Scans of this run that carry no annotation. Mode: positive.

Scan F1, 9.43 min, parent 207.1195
165.1121 100
148.0863 42
124.0876 22
166.1163 19
166.0955 16
83.0615 12
125.0749 9
140.1613 6
150.0680 4
166.0753 4
166.0619 3
150.0908 3
147.0902 3

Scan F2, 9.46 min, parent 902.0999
902.1019 100
899.6188 30
899.1196 23
900.1333 19
841.9147 11
842.2500 8
879.5994 8
898.9451 7
899.2516 7
879.0911 7
842.5994 6
841.5810 6
175.1330 5
231.1582 4
87.0428 4
258.1619 3
115.0741 3
269.1667 3
816.0677 3
853.5924 3
709.9928 3
316.6846 3
280.1254 3
287.1881 3
382.9788 3
417.2371 3
891.4218 3
89.0614 3
249.1297 3
445.2823 3
488.3324 3
878.5961 3
880.1010 3
135.0793 3
229.1423 3
359.2393 3

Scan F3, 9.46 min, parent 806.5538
806.5541 100
804.5783 25
804.0747 22
157.1234 10
101.0685 6
87.0446 6
233.1425 5
727.4461 5
546.3652 5
785.5200 5
759.5197 4
803.1936 4
93.0743 4
200.1207 4
248.1426 4
94.0678 4
390.2576 4
612.4172 4
804.7615 4
323.1506 4
768.5594 4
757.7612 4
124.0475 4
244.1674 4
255.1567 4
320.8394 4
186.1251 3
366.1369 3
551.3572 3
761.5211 3
293.2029 3
401.2073 3
656.1633 3
757.5339 3
124.0940 3
177.1186 3

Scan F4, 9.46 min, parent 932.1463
932.1494 100
929.6664 23
930.6104 17
929.1618 11
930.1888 9
880.6265 7
99.0774 6
337.0966 5
928.6302 5
928.1508 4
719.4945 4
81.0340 4
389.2528 4
101.0936 4
363.9158 4
505.3321 3
679.4766 3
779.5972 3
886.4310 3
115.0770 3
880.5120 3
930.1203 3
287.1478 3
264.1844 3
487.3311 3
880.2661 3
910.7543 3
921.6205 3
116.9732 3
176.1343 3
269.2062 3
406.3408 3
898.2539 3
175.1343 2
340.2338 2
569.4678 2

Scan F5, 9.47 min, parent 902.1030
902.1036 100
899.6289 25
899.1255 19
879.0959 12
878.5951 11
900.1368 9
879.5999 8
87.0432 8
842.5847 5
880.1004 4
899.2897 4
203.1277 4
175.1309 3
841.5843 3
365.1276 3
842.2565 3
842.9037 3
849.5666 3
887.9736 3
899.2535 3
899.8813 3
258.1578 3
815.0315 3
175.0986 2
898.9382 2
487.3552 2
856.0980 2
261.1752 2
337.0981 2
735.4414 2
765.2167 2
850.5615 2
200.1160 2
533.3288 2
298.6848 2
898.1523 2

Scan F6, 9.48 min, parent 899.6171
899.6224 100
87.0437 70
878.6027 51
841.9146 49
841.5835 43
879.5992 40
879.1052 40
101.0973 34
842.2761 28
897.6421 25
897.1391 24
117.0932 22
814.5073 19
587.5483 18
81.0314 17
226.1195 15
233.1747 15
115.0709 15
258.1579 14
261.1708 14
337.1003 13
855.6123 13
896.6396 12
782.5953 12
841.2371 12
792.0450 11
271.1497 11
596.3810 11
175.1314 11
842.5823 11
88.0444 10
145.0824 10
563.3687 10

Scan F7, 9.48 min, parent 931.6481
931.6441 100
929.6663 19
929.1479 10
117.0918 5
928.6492 5
928.1371 4
928.8229 4
175.1318 4
929.0840 4
115.0742 4
101.0937 3
147.0210 3
431.2668 3
768.5429 3
843.5262 3
786.9434 3
305.1938 3
343.2129 3
402.9527 3
215.1536 3
583.9063 3
670.4826 3
366.1492 3
376.2721 2
844.6128 2
81.0318 2
273.1880 2
431.1373 2
460.9682 2
189.1649 2
363.9134 2
824.5891 2
930.1169 2
499.6698 2
669.6873 2
795.5363 2

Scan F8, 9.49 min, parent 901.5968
901.6006 100
899.6292 24
899.1262 17
87.0447 14
878.5970 10
879.0916 8
879.6105 5
841.9254 4
842.2635 3
203.1320 3
899.5523 3
850.0701 3
157.1255 3
841.5798 3
215.1572 3
735.4605 2
899.9654 2
842.9197 2
849.5958 2
898.3005 2
200.1254 2
591.3688 2
898.9468 2
858.5924 2
880.6077 2
814.5372 2
337.1063 1
115.0781 1
509.2842 1
531.2806 1
341.1947 1
505.3643 1
836.5884 1
856.5887 1
175.1460 1
706.4446 1

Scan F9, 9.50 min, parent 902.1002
902.1019 100
899.6235 34
899.1240 28
900.1343 12
87.0436 8
878.5948 7
879.6144 4
879.0964 3
899.9514 3
203.1309 2
900.2070 2
81.0312 2
115.0737 2
899.2872 2
899.7229 2
900.5366 2
175.1306 2
900.2704 2
842.6052 2
823.5618 2
287.6898 2
417.2441 2
850.0651 2
841.9213 1
264.1917 1
337.0977 1
735.1581 1
880.0889 1
814.5258 1
900.3597 1
879.1573 1
204.1304 1
573.3457 1
849.5556 1
898.8799 1
615.4708 1

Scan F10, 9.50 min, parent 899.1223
899.1147 100
87.0436 66
841.9317 35
878.6042 35
879.1073 26
841.5893 25
879.5850 21
842.2594 16
880.1003 12
897.1680 10
287.1870 10
896.6360 9
175.1339 8
203.1271 8
842.5985 8
117.0924 8
233.1727 8
842.9392 8
849.5806 8
649.4193 8
182.0074 7
291.2112 7
359.1991 7
515.3232 7
823.5456 7
707.4550 7
719.4857 7
857.5607 7
895.1734 7
895.5148 7
895.8197 7
849.5226 7
303.8869 7
200.1265 6
793.5217 6
227.1252 6

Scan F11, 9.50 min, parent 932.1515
932.1470 100
930.6353 12
930.1715 11
929.6668 11
337.1026 9
929.1646 9
175.1302 6
215.1438 3
99.0795 3
409.2680 2
563.3768 2
200.1227 2
525.8480 2
925.5956 2
927.5922 2
928.1638 2
881.2751 2
553.3662 2
928.6387 2
313.2086 2
747.0221 2
929.5776 2
573.6492 2
901.6054 2
902.6107 2
928.6904 2
186.1256 2
252.1616 2
293.2054 2
117.0883 2
551.7139 2
641.4569 2
910.9287 2
396.9024 2
582.3883 2
833.9512 2

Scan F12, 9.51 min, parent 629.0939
629.0952 100
117.0909 11
190.9012 10
273.1880 8
247.8287 7
81.0299 7
244.1648 7
115.0763 7
627.4418 6
621.4272 5
216.1523 4
157.1211 4
233.1718 4
215.1507 4
325.2318 4
552.4510 4
255.1529 3
279.1902 3
389.2506 3
516.3429 3
99.0808 3
371.2461 3
186.1276 3
210.0299 3
603.3968 3
293.1697 3
626.4525 3
438.2873 3

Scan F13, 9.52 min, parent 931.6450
931.6461 100
929.1667 20
929.6678 20
117.0878 6
233.1756 3
337.0978 3
854.5939 3
735.4997 2
525.8616 2
186.1232 2
215.1462 2
930.0198 2
175.1230 2
927.7148 2
115.0679 2
914.6597 2
641.9542 2
157.1222 2
928.6449 2
878.6194 2
737.5048 2
273.1929 1
338.1016 1
527.3437 1
563.4042 1
896.6401 1
922.8594 1
928.3441 1
429.2844 1
506.3319 1
880.6333 1
155.0713 1
843.9459 1
900.7144 1
929.3124 1
661.5037 1

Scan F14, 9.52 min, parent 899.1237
899.1232 100
87.0446 48
878.5975 45
841.9097 29
337.1037 17
879.0936 17
261.1703 16
842.2458 15
842.5744 15
879.6207 13
896.6349 11
799.5474 11
841.5740 10
88.0457 10
157.1141 9
587.5499 9
895.6832 9
815.5479 9
842.6693 9
316.2058 8
842.9529 8
371.2359 8
117.0848 8
814.5459 7
183.0600 7
245.0484 7
301.0595 7
316.7280 7
835.5870 7
815.0392 7
841.5312 7
475.2841 7

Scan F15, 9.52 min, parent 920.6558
175.1317 100
233.1744 88
117.0892 80
677.9741 76
789.9909 57
247.9323 49
186.1228 41
81.0299 34
918.9608 33
916.6390 28
565.9638 27
321.9322 22
790.9909 22
453.9563 21
917.1340 21
176.1370 20
302.2049 20
319.9257 20
916.1028 19
157.1227 19
657.9796 17
273.1853 17
708.4988 17
244.1686 16
317.9345 16
245.9341 16
250.9140 14
360.2497 14
302.7122 14
215.1376 13
867.0705 13
115.0741 13
99.0794 13
259.9319 12
234.1787 12
371.2449 12

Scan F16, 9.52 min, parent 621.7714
619.3670 100
619.4332 34
117.0918 23
573.3661 22
273.1847 20
247.8290 19
175.1287 18
215.1470 16
81.0303 15
115.0742 12
233.1762 11
525.8591 11
282.1736 10
351.2303 10
527.3560 10
247.1646 10
349.9450 9
87.0406 9
101.0955 9
108.0834 9
565.1662 9
574.3622 9
322.1964 9
487.8234 9
619.0792 9
208.9157 8
291.2078 8
350.2279 8
555.8832 8
170.9635 8
187.9254 8
447.1754 8
146.1125 8
618.4048 8
224.1751 8

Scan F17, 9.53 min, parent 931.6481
931.6414 100
929.6703 16
929.1707 11
117.0898 7
337.1021 5
371.2341 4
853.5823 3
928.1812 3
233.1700 2
215.1434 2
447.2962 2
929.9798 2
866.5201 2
97.0645 2
372.0009 2
87.0446 2
597.8907 2
186.1256 2
928.6504 2
337.2449 2
400.9527 2
496.3452 2
253.1959 2
229.1492 2
157.1234 2
460.6668 2
850.5405 2
927.6238 2
355.0514 1
645.9199 1
739.4916 1
864.6275 1
897.2029 1
426.9154 1
641.4286 1
880.5280 1

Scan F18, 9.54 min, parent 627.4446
117.0908 100
190.9023 84
99.0806 37
247.8300 37
186.1237 37
175.1329 33
621.4235 32
81.0299 31
233.1744 31
331.2168 31
429.2718 30
273.1918 29
625.3842 27
621.4523 26
621.7668 23
174.0773 21
586.4099 21
622.0385 21
337.0883 21
371.2385 21
375.1055 21
210.9132 20

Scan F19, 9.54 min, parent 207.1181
165.1134 100
124.0880 41
148.0870 31
166.0948 25
83.0579 10
166.1173 9
145.0748 6
147.0919 5
165.0717 5
165.0031 5
167.0977 4
149.0831 4

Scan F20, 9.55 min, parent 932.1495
932.1467 100
929.6695 19
929.1663 11
930.6389 8
880.6030 5
930.1917 4
175.1338 4
476.9614 4
87.0436 4
930.5267 3
929.9442 3
99.0784 3
880.2789 3
117.0919 3
487.3381 3
641.4371 3
930.5855 3
233.1756 3
291.2144 2
880.9398 2
313.2010 2
851.5711 2
389.2550 2
563.3774 2
929.0944 2
273.1878 2
371.2582 2
561.3375 2
337.0944 2
928.0333 2
317.2102 2
926.5496 2
881.2522 2
925.6531 2
927.8768 2
267.8419 2

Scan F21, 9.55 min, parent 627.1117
190.8979 100
175.1319 41
99.0800 39
117.0863 39
87.0413 35
331.2083 29
625.4035 29
186.1171 25
273.1805 25
244.1685 24
247.8339 23
137.1057 22
409.2831 22
233.1717 21
313.1252 21
286.8605 18
302.2065 18
157.1225 16
583.3795 16
623.4418 16
214.0943 16

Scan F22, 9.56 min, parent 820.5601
820.5514 100
117.0891 59
337.1047 50
818.0750 30
175.1328 30
157.1247 28
233.1714 25
818.5887 23
87.0428 18
108.0875 16
190.9036 15
291.2121 15
338.1059 12
764.5446 12
115.0709 12
137.1084 12
797.5464 12
817.5703 12
337.0624 11
166.1410 11
527.1736 10
447.3203 9
773.5798 8
379.2282 8
619.9074 8
763.8173 8
174.1225 8
185.1210 8
460.6933 8
818.6689 8
173.1039 7
189.9122 7
259.2465 7
215.1472 7
239.0955 7
670.9160 7

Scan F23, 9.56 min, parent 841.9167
841.9146 100
839.9268 34
337.1017 30
840.2626 30
99.0797 7
737.5132 6
331.2102 6
783.1833 6
525.3586 5
409.2625 5
783.5294 5
200.1147 5
496.8365 5
838.6086 5
87.0433 4
81.0324 4
583.3876 4
215.1593 4
738.5038 4
612.4504 4
612.9393 3
441.2533 3
338.1105 3
466.2957 3
553.3840 3
836.5777 3
363.9179 3
621.4255 3
839.6638 3

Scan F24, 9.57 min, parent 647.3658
337.1043 100
647.3586 20
338.1157 7
175.1336 2
190.9007 2
635.1496 2
412.4864 2
366.1471 2
147.0540 2
262.0027 2
118.0948 2
123.1086 2
143.0107 2
178.9905 2
157.1223 2
637.3430 2
99.0811 2
562.7182 1
141.9575 1
255.1636 1
367.2766 1
469.9818 1
643.5889 1
585.4385 1
645.0086 1
191.9997 1
337.0347 1
645.4847 1
645.5900 1
115.0754 1

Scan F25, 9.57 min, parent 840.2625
337.1025 100
783.5333 64
840.2617 59
836.0830 51
175.1378 44
338.1083 29
447.2960 26
612.4128 22
87.0393 22
641.4296 21
836.5720 21
738.5006 20
496.8369 19
838.6078 19
795.5431 19
273.1855 18
564.3617 18
583.9081 18
782.8659 18
835.5898 18
178.1685 17
838.5298 17
783.1964 16
836.5415 16
438.2955 16
496.3157 16
612.9161 16
737.5111 15

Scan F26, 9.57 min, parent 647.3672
337.1028 100
647.3649 45
338.1062 12
175.1365 3
645.4647 2
644.4630 2
124.0909 2
550.2973 2
206.1395 2
405.7455 2
337.1771 2
81.0311 2
214.1357 2
645.4230 2
101.0771 2
117.0912 2
148.9289 2
272.1673 2
273.1980 2
200.1159 2
365.1228 2
346.1342 1
115.0748 1
293.2034 1
644.4310 1
147.9101 1
332.7353 1
353.2350 1
645.5735 1
261.0701 1

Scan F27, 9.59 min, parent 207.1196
165.1140 100
148.0874 26
166.0983 17
124.0851 12
83.0605 9
149.0927 7
125.0695 4
84.0437 4
164.9633 2
137.0378 2
167.1036 2
126.0691 2
165.0842 2
125.0905 2
167.0842 2
149.0702 1
165.0388 1

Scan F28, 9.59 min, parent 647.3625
337.1038 100
647.3612 21
338.1041 10
645.4563 3
157.1222 3
241.9190 3
605.0109 3
418.9927 2
119.9417 2
166.0897 2
323.2380 2
594.4167 2
645.6772 2
475.1178 2
281.1372 2
534.4075 2
89.0621 2
211.0616 2
336.1264 2
439.4740 2
187.1244 2
456.3380 2
311.1111 1
338.3594 1
554.8801 1
303.1053 1
306.8953 1
366.1295 1
603.4034 1
240.9039 1
340.9314 1
498.6041 1
643.9411 1

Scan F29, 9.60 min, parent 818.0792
815.5640 100
815.0396 82
814.5454 58
816.0444 42
233.1746 37
117.0911 34
798.0593 34
337.1058 32
816.5699 24
797.5490 23
536.2754 21
768.5314 20
175.1389 20
764.9128 17
291.2151 17
747.5216 16
404.8675 15
771.9737 15
447.3244 14
81.0312 14
299.2304 13
777.5443 13
355.7885 13
430.2792 13
739.5149 12
286.8699 12
473.0443 12
791.5552 12
796.5533 12
107.9117 12
521.6615 12
87.0292 11
531.4313 11
157.1196 11
162.9044 11
302.1818 11

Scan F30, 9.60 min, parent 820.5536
820.5572 100
818.5780 37
818.0863 25
157.1225 14
117.0891 11
797.5391 9
798.0508 8
175.1352 8
337.1046 7
264.1820 7
190.8992 5
816.0672 5
166.1260 5
137.1061 5
816.6052 5
799.5251 5
87.0418 4
817.5511 4
798.5642 4
197.1073 4
233.1740 4
690.4796 4
291.2194 3
436.8314 3
652.1002 3
817.7083 3
816.7939 3
351.7543 3
779.1592 3
818.0053 3
115.0735 3
647.3579 3
203.1380 3
777.5391 3
623.9185 3
448.1814 3

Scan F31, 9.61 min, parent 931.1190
931.1275 100
929.1655 30
928.6561 19
907.6273 15
928.1440 14
563.3648 9
87.0424 8
908.6265 7
928.5835 7
337.1110 6
255.1582 6
928.4366 6
908.0961 5
490.3335 5
641.4347 5
823.5583 5
926.6747 5
117.0874 5
338.1054 5
909.1643 5
246.9391 4
324.9982 4
927.9023 4
261.1664 4
81.0253 4
880.2640 4
356.2176 4
115.0744 4
157.1246 4
853.5823 4
251.1884 3
901.5778 3
283.1548 3
302.2017 3
487.6791 3
912.6306 3

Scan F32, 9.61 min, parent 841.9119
841.9174 100
337.1038 19
840.2670 12
839.9301 11
838.2692 5
496.3303 5
783.5221 5
363.9182 5
175.1313 4
795.5543 4
99.0806 4
438.7991 4
612.4221 4
525.3525 4
554.3878 4
838.6138 4
115.0743 4
87.0428 4
467.3099 4
402.9360 3
563.3763 3
782.8477 3
758.0390 3
447.2744 3
344.9075 3
583.3904 3
438.2808 3
186.1236 3
496.8354 3
699.4751 3
737.5111 3

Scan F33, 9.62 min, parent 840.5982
337.1036 100
836.5779 96
840.5986 59
837.0907 56
783.5323 46
838.6069 34
783.1851 29
525.3468 27
554.3809 26
338.1118 26
186.1218 25
87.0450 24
795.5345 22
641.4382 22
496.3321 21
783.4843 21
796.5506 21
438.2823 21
837.5851 21
365.1300 20
737.5066 20
838.9441 20
247.8382 19
680.4609 19
838.2788 19
641.9421 19
468.3210 18
313.1964 18
679.4591 17

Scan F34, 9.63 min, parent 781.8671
781.8620 100
87.0435 96
779.5241 89
780.2389 59
258.1648 58
778.8381 47
341.1933 45
203.1280 40
417.2497 38
778.4125 38
295.8571 35
707.4561 33
345.9073 32
343.2098 31
102.1043 29
204.1293 28
329.1672 27
353.9047 27
778.0370 27
115.0772 26
467.3130 26
270.1472 26
533.3256 25
738.5114 25
287.1808 24
522.3738 24
725.4804 24

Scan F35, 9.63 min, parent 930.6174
930.6176 100
928.6453 38
928.1415 20
87.0434 13
907.6207 11
908.1104 6
908.6148 4
885.1309 4
880.6160 3
337.0999 3
429.2863 3
117.0922 2
927.1890 2
843.5699 2
99.0787 2
844.0523 2
200.1245 2
115.0730 2
145.0895 2
641.4331 2
775.5231 2
879.1076 2
927.6799 2
823.5391 2
850.0756 2
699.4917 1
849.5908 1
880.3187 1
927.1129 1
302.2110 1
909.6458 1
146.0169 1
822.5355 1
928.4021 1
345.2210 1
853.5818 1

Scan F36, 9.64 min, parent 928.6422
928.6472 100
908.1262 40
87.0443 36
878.6060 23
926.1686 19
907.6107 19
117.0905 19
881.5787 15
337.0970 13
99.0803 13
925.6725 13
926.6538 12
81.0311 11
328.2180 10
909.1036 10
908.6114 10
319.2152 9
159.1417 8
496.8383 8
763.7803 8
137.1091 8
843.5553 8
878.9929 8
921.9540 8
302.2010 7
330.1742 7
765.4962 7
196.2234 7
909.0671 7
925.5758 7
924.6227 7
175.1318 7
603.4125 7

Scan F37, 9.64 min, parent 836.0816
836.0806 100
117.0893 21
101.0932 18
525.3530 15
612.4167 15
833.6067 14
467.8235 14
795.5491 14
157.1204 13
337.1029 13
467.3079 12
233.1728 12
554.3725 12
737.5053 12
833.0942 12
679.4550 11
175.1315 11
525.8580 11
99.0787 11
563.3822 10
505.3363 9
612.9131 9
206.1436 9
438.2831 8
496.3305 8
670.4461 8
834.0742 8
215.1447 8
244.1663 8
344.9034 8
81.0306 8
87.0429 8
583.3899 8
363.9191 8
325.2226 7
380.2602 7

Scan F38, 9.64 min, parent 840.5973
337.1099 100
836.5840 94
795.5483 77
837.0800 69
840.6077 66
505.3375 55
186.1284 50
670.9493 47
836.0970 46
175.1312 44
291.2191 44
338.0997 43
737.5061 43
838.2924 42
496.3246 40
503.3150 36
621.4216 36
525.3457 36
157.0972 35
783.2195 32
783.5165 30
380.2498 29
99.0790 29
81.0324 28
101.0932 28
389.2501 28
429.2952 28
612.8948 28
255.1487 28
641.4324 28
679.4562 27
783.4105 27
838.5989 26
554.3749 26

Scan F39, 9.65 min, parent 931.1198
931.1222 100
928.1451 31
928.6436 27
929.1484 19
908.1185 11
87.0434 7
907.6217 6
908.6125 5
145.0870 2
203.1275 2
880.9720 2
365.1348 2
880.2773 2
117.0867 2
533.3226 2
879.0977 2
926.6517 2
929.0391 1
765.5064 1
374.7178 1
707.4603 1
878.6033 1
175.1362 1
417.2535 1
909.6234 1
763.4928 1
841.9291 1
99.0798 1
613.4194 1
928.0153 1
515.3260 1
909.1161 1
266.1133 1
925.1705 1
101.0962 1
880.5961 1

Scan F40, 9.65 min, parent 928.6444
928.6475 100
907.6192 53
87.0428 51
908.1206 51
908.6147 46
925.6451 23
909.1269 22
200.1208 21
203.1267 20
926.1573 19
926.6528 18
925.6934 17
909.6340 15
117.0907 14
81.0301 14
145.0848 12
879.0939 12
216.1532 11
878.5831 11
545.3498 11
887.5770 10
315.2008 9
99.0819 9
926.3080 8
355.2403 8
816.6342 8
881.1053 8
884.6030 8
175.1305 7
385.2333 7
923.8115 7
857.2579 7

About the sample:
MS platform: maXis
Preparation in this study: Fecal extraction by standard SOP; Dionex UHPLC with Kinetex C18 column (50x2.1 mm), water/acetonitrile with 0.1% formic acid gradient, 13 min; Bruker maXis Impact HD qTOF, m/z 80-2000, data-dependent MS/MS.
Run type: pooled QC
Dataset: Danone fermentation study
